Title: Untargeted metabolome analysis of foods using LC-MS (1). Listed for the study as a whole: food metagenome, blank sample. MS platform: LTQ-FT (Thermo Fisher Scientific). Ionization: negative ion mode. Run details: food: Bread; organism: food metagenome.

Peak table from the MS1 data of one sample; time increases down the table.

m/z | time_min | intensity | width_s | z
795.405 | 77.35 | 6.9e3 | 21 | 1
1391.743 | 77.39 | 3.7e4 | 19 | 1
1355.768 | 77.39 | 3.3e4 | 16 | 1
791.372 | 77.39 | 2.3e4 | 25 | 1
1428.923 | 77.39 | 1.9e4 | 23 | 1
690.608 | 77.39 | 1.7e4 | 14 | -
964.835 | 77.39 | 1.6e4 | 25 | -
613.877 | 77.39 | 1.5e4 | 16 | -
562.955 | 77.39 | 1.5e4 | 30 | -
962.256 | 77.39 | 1.5e4 | 28 | -
614.744 | 77.39 | 1.4e4 | 28 | -
517.721 | 77.39 | 1.4e4 | 28 | -
731.297 | 77.39 | 1.3e4 | 14 | -
967.429 | 77.39 | 1.2e4 | 28 | -
789.262 | 77.39 | 1.1e4 | 12 | -
723.424 | 77.39 | 1.1e4 | 21 | 1
516.977 | 77.39 | 1.0e4 | 30 | -
1120.627 | 77.39 | 1.0e4 | 25 | -
552.490 | 77.39 | 1.0e4 | 10 | -
673.227 | 77.39 | 9.7e3 | 25 | -
424.994 | 77.39 | 9.7e3 | 9 | -
1124.127 | 77.39 | 9.3e3 | 28 | -
767.275 | 77.39 | 8.9e3 | 12 | -
733.690 | 77.39 | 8.2e3 | 25 | -
394.638 | 77.39 | 8.1e3 | 16 | -
481.137 | 77.39 | 7.8e3 | 25 | -
610.572 | 77.39 | 7.6e3 | 25 | -
846.078 | 77.39 | 7.4e3 | 25 | -
723.315 | 77.39 | 7.3e3 | 19 | 1
518.840 | 77.39 | 7.1e3 | 25 | -
677.397 | 77.39 | 6.6e3 | 25 | -
690.620 | 77.42 | 1.5e4 | 28 | -
765.395 | 77.42 | 1.1e4 | 23 | -
789.276 | 77.42 | 1.1e4 | 16 | -
1122.374 | 77.42 | 8.3e3 | 25 | -
1381.204 | 77.42 | 8.1e3 | 30 | -
1127.650 | 77.42 | 8.1e3 | 25 | -
394.643 | 77.42 | 7.9e3 | 33 | -
425.000 | 77.42 | 7.6e3 | 29 | -
839.173 | 77.42 | 7.1e3 | 28 | -
1125.886 | 77.42 | 7.0e3 | 25 | -
893.552 | 77.50 | 8.3e3 | 25 | 1
750.509 | 77.50 | 7.1e3 | 63 | -
1190.688 | 77.57 | 6.8e3 | 19 | 1
749.584 | 77.61 | 2.7e4 | 421 | -
499.269 | 77.61 | 1.2e4 | 21 | -
737.538 | 77.69 | 2.3e4 | 69 | -
740.501 | 77.69 | 2.2e4 | 69 | 1
452.279 | 77.81 | 1.2e4 | 35 | 1
506.289 | 77.89 | 8.5e3 | 23 | 1
1044.786 | 77.94 | 1.5e4 | 25 | 1
402.127 | 77.94 | 9.8e3 | 30 | 1
502.271 | 77.94 | 7.0e3 | 28 | -
627.485 | 77.98 | 1.8e4 | 15 | 1
295.228 | 77.98 | 1.7e4 | 22 | 1
690.612 | 77.98 | 7.3e3 | 25 | -
1054.749 | 77.98 | 7.1e3 | 25 | 1
649.467 | 78.02 | 1.0e4 | 20 | 1
1068.787 | 78.02 | 7.4e3 | 25 | 1
183.139 | 78.02 | 6.5e3 | 25 | -
788.535 | 78.27 | 1.4e4 | 400 | -
450.263 | 78.36 | 4.5e4 | 23 | 1
694.468 | 78.36 | 9.8e3 | 340 | -
608.321 | 78.36 | 7.8e3 | 28 | 1
312.226 | 78.44 | 2.7e4 | 10 | 1
309.207 | 78.44 | 8.4e3 | 25 | 1
1016.757 | 78.53 | 2.3e4 | 22 | 1
790.525 | 78.53 | 2.2e4 | 20 | 1
1013.793 | 78.53 | 1.7e4 | 24 | 1
514.271 | 78.53 | 1.1e4 | 31 | 1
464.279 | 78.57 | 2.1e4 | 34 | 1
293.212 | 78.57 | 6.5e3 | 20 | 1
579.306 | 78.61 | 1.4e4 | 33 | 1
1267.853 | 78.61 | 1.2e4 | 38 | -
1041.620 | 78.65 | 1.6e4 | 26 | 1
562.326 | 78.65 | 7.3e3 | 31 | -
592.326 | 78.65 | 6.4e3 | 38 | 1
606.342 | 78.69 | 1.5e4 | 36 | 1
1264.890 | 78.69 | 1.2e4 | 36 | 1
792.541 | 78.73 | 2.0e4 | 21 | 1
1069.607 | 78.73 | 1.3e4 | 26 | 1
277.218 | 78.73 | 8.3e3 | 31 | 1
201.113 | 78.73 | 8.1e3 | 23 | -
1347.878 | 78.77 | 8.4e3 | 18 | 1
562.299 | 78.77 | 6.7e3 | 36 | 1
1018.772 | 78.80 | 2.6e4 | 23 | 1
1015.809 | 78.80 | 2.3e4 | 25 | 1
1268.856 | 78.80 | 8.5e3 | 38 | -
690.595 | 78.80 | 6.8e3 | 20 | -
317.216 | 78.84 | 8.3e3 | 62 | 1
613.852 | 78.87 | 7.5e3 | 23 | -
562.304 | 78.95 | 8.7e3 | 19 | -
690.584 | 78.95 | 7.9e3 | 18 | -
653.376 | 79.03 | 4.1e4 | 19 | 1
689.353 | 79.03 | 1.2e4 | 21 | 1
1130.665 | 79.11 | 4.2e4 | 16 | 1
1207.829 | 79.14 | 1.3e4 | 31 | 1
730.375 | 79.14 | 1.2e4 | 19 | 1
544.267 | 79.14 | 8.2e3 | 33 | 1
1231.830 | 79.14 | 6.6e3 | 28 | 1
